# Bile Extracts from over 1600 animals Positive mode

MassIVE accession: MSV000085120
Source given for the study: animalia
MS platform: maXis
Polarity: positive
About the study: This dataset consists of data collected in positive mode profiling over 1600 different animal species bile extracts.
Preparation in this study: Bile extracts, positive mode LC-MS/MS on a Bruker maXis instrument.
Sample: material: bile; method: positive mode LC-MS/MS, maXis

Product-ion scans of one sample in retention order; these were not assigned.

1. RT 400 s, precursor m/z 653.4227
strong (>30%): 653.4225
weak (<5%): 184.0717 307.2526 391.1826 104.1086 306.2309 197.0359 517.3912 146.1077 245.1091 650.4756 651.3990 505.8773 210.1127 219.0679 185.0651 186.0861 155.0696 349.2244 261.2164 171.0670 622.0385 329.6579 536.3123 133.0872 436.3174 216.9241 323.9604

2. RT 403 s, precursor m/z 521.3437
strong (>30%): 521.3430 184.0729
weak (<5%): 104.1071 193.1609 148.0025 125.0016 185.0721 155.0690 486.2725 381.1871 171.0623 105.1093 194.1576 243.1255 421.2181 460.2498 447.3469 381.3256 475.2746

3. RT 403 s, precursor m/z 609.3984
strong (>30%): 609.3955
medium (5-30%): 184.0713
weak (<5%): 200.9510 509.2780 373.2068 253.0990 334.1935 113.0619 135.0039 199.0953 291.2373 155.0605 202.1291 307.2078 334.1223 425.2626 606.5237 133.0660 275.0754 105.0612 578.2204 509.2088 353.2137

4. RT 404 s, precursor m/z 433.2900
strong (>30%): 433.2927
medium (5-30%): 165.0564
weak (<5%): 184.0702 155.0650 293.1290 169.0791 292.0934 121.0993 404.2983 334.1679 182.0889 187.1370 412.3042 159.1151 136.0810 333.1719 293.0963 107.0526 185.1049 236.1031 171.0602 372.3440 158.9690 288.1247

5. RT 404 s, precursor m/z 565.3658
strong (>30%): 565.3706
medium (5-30%): 184.0732
weak (<5%): 465.2392 185.0746 226.9508 171.0605 104.1021 475.2834 124.9970 425.2039 140.0662 199.0914 382.3472 426.2309 389.2577 215.0912 485.3528 563.3997 228.0500 363.1668 197.0652 486.3686 223.1443 158.9644 391.7742 183.1062 210.0084 317.2054

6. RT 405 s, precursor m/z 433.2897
strong (>30%): 433.2921
medium (5-30%): 184.0741 333.1562
weak (<5%): 402.3371 119.0426 136.0779 285.1019 414.3051 293.1400 183.1203 139.0715 155.0125 255.1230 122.0921 333.7360 152.0602 167.0363 214.1538

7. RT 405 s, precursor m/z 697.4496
strong (>30%): 697.4509
medium (5-30%): 184.0730
weak (<5%): 202.1077 265.1389 381.2010 95.0640 264.2667 309.2432 630.2778 561.2257 355.2680 514.4594 134.9985 377.2477 382.9885 216.0451 226.9414 278.2729 194.0190 303.9138 322.3531 166.0988

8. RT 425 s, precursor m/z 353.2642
strong (>30%): 184.0721
medium (5-30%): 264.2676 133.1039 313.1968 331.2185 113.0198 223.0434 349.2230 332.2231 129.0900 146.0694 134.9990 315.1504 184.0355

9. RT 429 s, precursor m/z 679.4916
strong (>30%): 353.2645 349.2122
medium (5-30%): 351.2267 350.2128 373.2068 354.2674 184.0726 367.1909 374.2180
weak (<5%): 352.2321 677.4781 677.4398 350.2690 368.1987 331.2141 677.3392 355.2771

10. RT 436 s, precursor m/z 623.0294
strong (>30%): 540.0062 623.0351 477.9883
medium (5-30%): 558.0189 475.9916 455.9877 415.9712 413.9756 393.9738 331.9503 541.0035 349.2141 289.9447 353.9499 478.9824 352.9513 290.9272 333.9529 457.9895 287.9517 351.9682 602.0206
weak (<5%): 477.0000 274.9226 559.0284 331.9046 373.9653 414.9731

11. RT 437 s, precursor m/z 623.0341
strong (>30%): 540.0042 623.0298 477.9904 558.0146
medium (5-30%): 475.9923 393.9713 455.9860 413.9770 331.9538 415.9728 541.0056 353.9610 351.9602 476.9912 289.9394 457.9763 333.9510 395.9658 539.8834 290.9286
weak (<5%): 352.9493 475.9336 287.9381 247.9320 291.9375 269.9358 125.9894 285.9568

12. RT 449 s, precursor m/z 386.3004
strong (>30%): 386.3002
medium (5-30%): 184.0743 145.1039 121.0947
weak (<5%): 125.0045 187.1485 199.1472 95.0814 149.1267 229.0899 233.2289 147.1217 271.1907 217.1902

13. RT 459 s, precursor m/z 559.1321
strong (>30%): 559.1284
medium (5-30%): 184.0715 359.2383 225.0557 557.5192 223.0474 556.4977 341.2082 146.9803 167.0107 437.2158 557.3809
weak (<5%): 173.0973 252.1228 312.1013 515.3218

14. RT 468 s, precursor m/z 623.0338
strong (>30%): 623.0280 540.0051 477.9897 558.0184 475.9929 393.9697
medium (5-30%): 455.9879 289.9421 413.9816 415.9757 541.0117 351.9586 331.9472 478.9768 539.8939 184.0767 457.9713 269.9432 373.9694 411.9759 414.9711 287.9462 493.9872 352.9452 333.9387 559.0225 288.9342
weak (<5%): 395.9655

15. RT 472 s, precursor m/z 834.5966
strong (>30%): 184.0729 264.2660
medium (5-30%): 492.4728 185.0743 265.2649 236.2382 654.6203 146.9829 282.2777 226.9447
weak (<5%): 493.4760 778.5999 252.2410 252.2665 475.4701 437.2039 653.6072 779.5985 653.5380 655.5116 283.2920 270.9808 655.6462 184.0062 341.3059 776.5768 655.5775 476.4720

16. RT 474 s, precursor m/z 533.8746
strong (>30%): 184.0714
medium (5-30%): 531.3900 185.0720 193.1556 145.0967 502.4423
weak (<5%): 401.2734 200.9513 269.1422 473.2246 167.0620 305.2481 473.4315 237.1109 109.1017 365.3063 207.1686 264.9310 291.1702 344.2542 476.3169 401.3333 127.0365

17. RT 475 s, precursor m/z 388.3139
strong (>30%): 388.3168
medium (5-30%): 184.0644 124.9993 175.1468 184.8893 356.2094
weak (<5%): 369.3360 157.0970 198.9588 278.0311

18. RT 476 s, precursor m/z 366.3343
strong (>30%): 366.3359
medium (5-30%): 349.3139 348.3219 184.0728 161.1274 147.1108 199.1448 213.1660 320.3231 157.1069 159.1156 145.1086 152.1087 157.0875 307.1654 264.2668 349.2732 206.2426 200.1450 281.0062

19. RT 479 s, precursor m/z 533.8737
strong (>30%): 184.0719
medium (5-30%): 531.4097 531.3768 329.2410 531.3127 193.1630 330.2522 417.3207 465.3228 237.1071 532.3218 399.3202 295.1117 473.2908 293.1432 364.0969 465.3538 140.0495 487.3477 214.1403 433.3423
weak (<5%): 186.0757 515.3912 321.1716 354.3192 531.4702

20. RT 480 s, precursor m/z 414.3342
strong (>30%): 414.3358
medium (5-30%): 184.0749 412.3843
weak (<5%): 171.1143 278.2659 223.1210

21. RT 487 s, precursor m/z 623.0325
strong (>30%): 540.0075 623.0330 477.9894 558.0129
medium (5-30%): 475.9988 455.9857 393.9730 541.0201 415.9734 393.9544 413.9761 331.9478 353.9562 289.9420 287.9467 457.9839 413.9411 292.9298 332.9342 478.9896 245.9351 248.9736 456.9893 477.9027 351.9660 621.4523 267.9391 269.9427

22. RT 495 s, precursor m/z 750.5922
strong (>30%): 413.2634
medium (5-30%): 414.2678 184.0715 301.1396
weak (<5%): 189.0119 415.2694 302.1406

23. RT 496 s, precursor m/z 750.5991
strong (>30%): 413.2644
medium (5-30%): 414.2691 184.0733 301.1392
weak (<5%): 415.2705 189.0176 302.1418

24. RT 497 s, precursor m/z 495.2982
strong (>30%): 495.2982 184.0737
medium (5-30%): 104.1080 493.3792 184.8886 269.2855 268.2988 361.3323 105.0695 394.2880 133.1037 272.2810 123.1207 271.3172 167.1036

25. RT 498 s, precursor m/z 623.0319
strong (>30%): 623.0378 540.0089 558.0164
medium (5-30%): 477.9863 393.9719 475.9878 455.9843 351.9635 413.9743 331.9497 621.4507 541.0073 620.4400 457.9745 415.9703 619.4311 391.9749 269.9458 291.9412 539.9202 393.9099 274.9346 559.0009 333.9446 352.9404 519.3875
weak (<5%): 285.9375 289.9369

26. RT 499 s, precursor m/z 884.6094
strong (>30%): 884.6093
weak (<5%): 200.9476 365.1024 184.0745 226.9561 158.9627 880.5932 882.6791 722.5683 882.7479 146.9868 378.9160

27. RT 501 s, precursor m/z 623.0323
strong (>30%): 540.0080 623.0312 477.9923 475.9905
medium (5-30%): 558.0172 393.9639 455.9883 413.9773 415.9735 331.9550 620.4653 619.4624 289.9453 541.0076 621.4575 311.9506 457.9753 478.9737 455.9058 274.9325 329.9538 395.9605 290.9227 184.0710 209.1140 216.9193 351.9557 353.9508

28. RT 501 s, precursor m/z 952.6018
strong (>30%): 884.6060 885.6063
medium (5-30%): 184.0779 886.6162 226.9538 158.9565 884.4567 200.9499 906.5568 885.4451 887.5984 228.9570 704.5489 300.9008 146.9904 410.8285 678.8456
weak (<5%): 420.8987 465.2742 97.0645 472.9218 447.2103 403.2901 514.8998

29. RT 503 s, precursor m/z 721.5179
strong (>30%): 721.5228 184.0732
medium (5-30%): 200.9550 185.0737
weak (<5%): 252.8792 242.9364 174.9553 719.4798 244.9738 186.0771 719.6145 718.5187 378.9254 718.5833 379.2415 243.1115 199.0903 310.9357 232.0849 521.3737 155.0495 219.1709 117.0668 242.8992 310.8217 336.1849 382.3318 265.1202

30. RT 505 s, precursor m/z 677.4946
strong (>30%): 184.0722 677.4935
medium (5-30%): 200.9499 185.0784
